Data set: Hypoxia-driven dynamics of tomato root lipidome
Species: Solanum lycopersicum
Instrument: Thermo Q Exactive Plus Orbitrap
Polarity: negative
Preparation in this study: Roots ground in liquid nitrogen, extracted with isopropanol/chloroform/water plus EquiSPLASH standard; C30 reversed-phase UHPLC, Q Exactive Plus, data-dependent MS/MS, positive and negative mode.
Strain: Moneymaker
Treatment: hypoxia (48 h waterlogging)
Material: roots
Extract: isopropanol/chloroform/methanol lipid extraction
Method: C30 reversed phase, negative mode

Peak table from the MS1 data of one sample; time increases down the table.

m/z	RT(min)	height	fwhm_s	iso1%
116.9236	2.25	6.9e4	24	-
146.9376	2.27	7.2e4	57	-
190.9274	2.28	1.8e5	141	-
335.9121	2.28	7.8e4	34	-
117.9177	2.29	5.1e5	25	-
383.1864	2.29	3.2e5	30	24
304.8983	2.29	2.9e5	102	-
418.8760	2.29	1.8e5	39	-
101.9226	2.29	1.2e5	94	-
115.9153	2.29	1.1e5	20	-
191.9187	2.29	9.1e4	52	-
112.9882	2.29	7.0e4	11	-
187.9258	2.30	1.3e5	126	-
115.8778	2.30	8.4e4	11	-
144.9789	2.32	9.5e4	13	-
130.9276	2.37	2.8e5	29	-
144.9163	2.37	1.1e5	16	-
144.9795	2.38	9.7e4	6	-
299.0955	2.38	6.8e4	19	-
112.9800	2.38	6.6e4	24	-
190.9203	2.40	2.6e5	136	-
117.9177	2.43	4.7e5	6	-
133.9223	2.44	6.1e5	18	-
100.9245	2.44	3.9e5	8	-
148.9176	2.44	1.5e5	270	-
194.9291	2.44	1.1e5	317	-
115.9151	2.44	1.1e5	18	-
115.8792	2.44	1.0e5	17	-
144.8661	2.44	1.0e5	16	-
112.9449	2.44	6.8e4	17	-
339.1998	2.47	2.6e5	40	23
144.9775	2.47	9.4e4	7	16
433.2359	2.47	7.2e4	51	-
483.2727	2.48	1.0e5	24	30
115.9587	2.48	8.4e4	6	-
144.9278	2.49	1.1e5	35	-
337.2055	2.53	6.6e4	14	-
117.9176	2.57	4.0e5	5	-
146.9222	2.57	2.0e5	5	-
115.9587	2.57	7.9e4	10	-
112.9806	2.57	6.8e4	6	-
344.0932	2.59	1.4e5	20	19
666.0596	2.60	9.8e4	25	-
173.9252	2.66	4.8e5	53	4
117.0179	2.66	7.5e4	48	-
112.9800	2.66	7.2e4	11	-
277.8746	2.66	6.8e4	11	20
241.9133	2.72	8.0e4	55	-
173.9252	2.73	4.9e5	47	-
251.0406	2.73	2.7e5	9	-
566.3460	2.73	1.6e5	28	-
196.9211	2.73	1.4e5	260	-
113.0228	2.73	1.1e5	5	-
144.9167	2.73	1.1e5	23	-
163.0238	2.73	1.0e5	9	-
144.9780	2.73	9.8e4	17	-
347.0593	2.73	6.6e4	4	-
133.9223	2.75	5.9e5	19	-
112.9800	2.75	7.6e4	11	-
193.9305	2.75	6.6e4	22	-
144.9282	2.78	1.1e5	56	-
134.9205	2.80	1.7e5	76	-
115.8786	2.80	1.0e5	22	-
144.8653	2.80	9.8e4	32	-
112.9449	2.80	8.4e4	21	-
117.9177	2.81	4.7e5	21	-
101.9322	2.81	4.4e5	53	-
444.1244	2.81	1.2e5	18	34
478.2937	2.81	1.1e5	16	-
144.9164	2.81	1.0e5	20	-
117.9238	2.82	1.4e5	39	-
144.9799	2.82	8.0e4	5	-
133.9222	2.89	5.4e5	6	-
115.9594	2.89	1.1e5	21	-
112.9883	2.89	7.6e4	23	-
113.9875	2.90	2.8e5	56	-
572.3839	2.90	1.0e5	23	-
115.9149	2.90	9.9e4	6	-
144.9169	2.96	9.1e4	18	-
115.8793	2.98	9.7e4	8	-
113.0227	3.04	8.8e4	8	-
114.9326	3.05	3.9e5	6	-
484.3315	3.06	1.9e5	16	-
131.0337	3.07	2.7e5	7	-
295.2277	3.07	2.0e5	11	21
163.8962	3.07	8.7e4	27	-
100.9244	3.10	3.3e5	4	-
114.9326	3.13	3.1e5	5	-
117.9349	3.15	5.6e5	48	-
244.8484	3.15	1.3e5	34	-
117.9176	3.17	4.2e5	7	-
555.3495	3.18	2.0e5	11	-
118.9249	3.20	4.6e5	12	-
213.9180	3.21	1.2e5	26	-
371.8856	3.21	9.1e4	26	-
117.9237	3.22	1.2e5	5	-
320.0783	3.24	1.2e5	5	-
650.3675	3.24	1.1e5	9	30
144.8661	3.24	9.5e4	32	-
466.2935	3.25	5.3e5	26	23
257.9083	3.25	3.6e5	29	-
718.4298	3.25	1.2e5	9	36
210.9157	3.25	1.1e5	31	-
221.0814	3.25	1.0e5	44	-
115.9150	3.25	9.6e4	21	-
335.9120	3.25	8.4e4	28	-
233.0663	3.25	7.9e4	23	-
148.9378	3.25	7.7e4	13	-
409.2359	3.25	7.3e4	16	-
193.9305	3.25	6.9e4	11	-
117.9176	3.32	4.0e5	10	-
112.9881	3.32	7.2e4	14	-
103.0386	3.40	1.0e5	38	-
163.0237	3.40	1.0e5	18	-
159.0651	3.40	1.0e5	35	-
133.9223	3.42	5.7e5	11	-
117.9176	3.42	4.0e5	3	-
144.9175	3.42	7.5e4	13	-
100.9244	3.44	3.8e5	11	-
144.9283	3.44	9.4e4	10	-
131.9143	3.45	3.4e5	39	-
293.8696	3.45	1.7e5	28	24
179.8913	3.45	1.3e5	29	-
293.1758	3.45	2.3e5	59	-
280.0754	3.45	1.4e5	21	-
115.9603	3.45	9.9e4	16	-
144.9795	3.45	8.8e4	16	-
144.9165	3.45	8.3e4	41	-
112.9799	3.48	6.7e4	11	-
594.9189	3.51	1.1e5	21	-
596.9158	3.51	9.3e4	25	28
193.9305	3.51	6.7e4	23	-
117.9177	3.53	4.2e5	8	-
480.9415	3.54	1.6e5	8	17
393.1376	3.54	1.2e5	14	-
115.9157	3.54	9.6e4	4	-
158.9802	3.54	8.3e4	23	-
478.9444	3.54	8.0e4	10	-
484.9354	3.54	7.8e4	10	-
159.0404	3.54	7.1e4	12	-
112.9460	3.57	8.6e4	24	-
114.9326	3.58	3.2e5	17	-
113.0236	3.58	1.1e5	12	-
158.9897	3.59	9.5e4	34	-
293.2123	3.61	8.1e4	19	-
146.9222	3.61	2.0e5	43	-
133.9223	3.63	5.2e5	4	-
134.9205	3.63	1.4e5	40	-
115.9151	3.63	1.0e5	20	-
158.9674	3.63	9.3e4	12	-
438.1349	3.64	1.6e5	13	22
112.9450	3.64	1.0e5	13	-
112.9879	3.64	1.0e5	30	-
112.9800	3.64	9.5e4	5	-
115.8791	3.64	9.4e4	31	-
158.9094	3.64	7.3e4	14	-
117.9349	3.69	5.6e5	6	-
144.9778	3.69	7.9e4	10	-
193.9306	3.69	7.5e4	5	-
113.0227	3.71	1.4e5	9	-
115.9594	3.71	9.5e4	18	-
159.0385	3.71	7.3e4	10	-
112.9802	3.73	1.1e5	11	-
226.9779	3.74	4.6e5	26	5
131.0337	3.74	2.5e5	9	-
664.4195	3.74	1.2e5	15	-
158.9680	3.74	9.6e4	14	-
163.0237	3.74	7.6e4	7	-
117.9176	3.78	4.5e5	15	-
277.2172	3.78	2.7e5	13	20
323.2227	3.78	1.2e5	10	-
420.1457	3.78	1.1e5	22	-
115.9153	3.78	9.0e4	17	-
375.1481	3.78	7.2e4	9	-
115.9605	3.78	7.2e4	6	-
117.9349	3.79	5.6e5	19	-
536.1173	3.79	3.8e5	22	43
117.9238	3.79	1.4e5	19	-
518.9148	3.79	1.4e5	12	20
113.0235	3.79	1.2e5	4	-
112.9802	3.79	1.1e5	9	-
406.1453	3.79	9.3e4	23	-
151.9877	3.79	7.0e4	27	-
516.9177	3.80	1.2e5	11	23
248.9601	3.81	1.0e5	12	-
133.9223	3.82	5.3e5	15	-
100.9244	3.82	3.3e5	13	-
112.9883	3.82	1.2e5	24	-
158.9812	3.82	1.1e5	21	-
112.9803	3.82	8.2e4	12	-
412.1114	3.82	7.1e4	11	-
114.9885	3.84	8.7e4	33	-
317.2332	3.85	8.1e4	11	-
112.9458	3.86	1.2e5	12	-
144.9279	3.89	8.8e4	18	-
112.9803	3.89	7.1e4	10	-
115.9151	3.91	1.0e5	13	-
144.9160	3.91	9.0e4	15	-
144.9783	3.92	7.6e4	13	-
144.8657	3.97	8.4e4	29	-
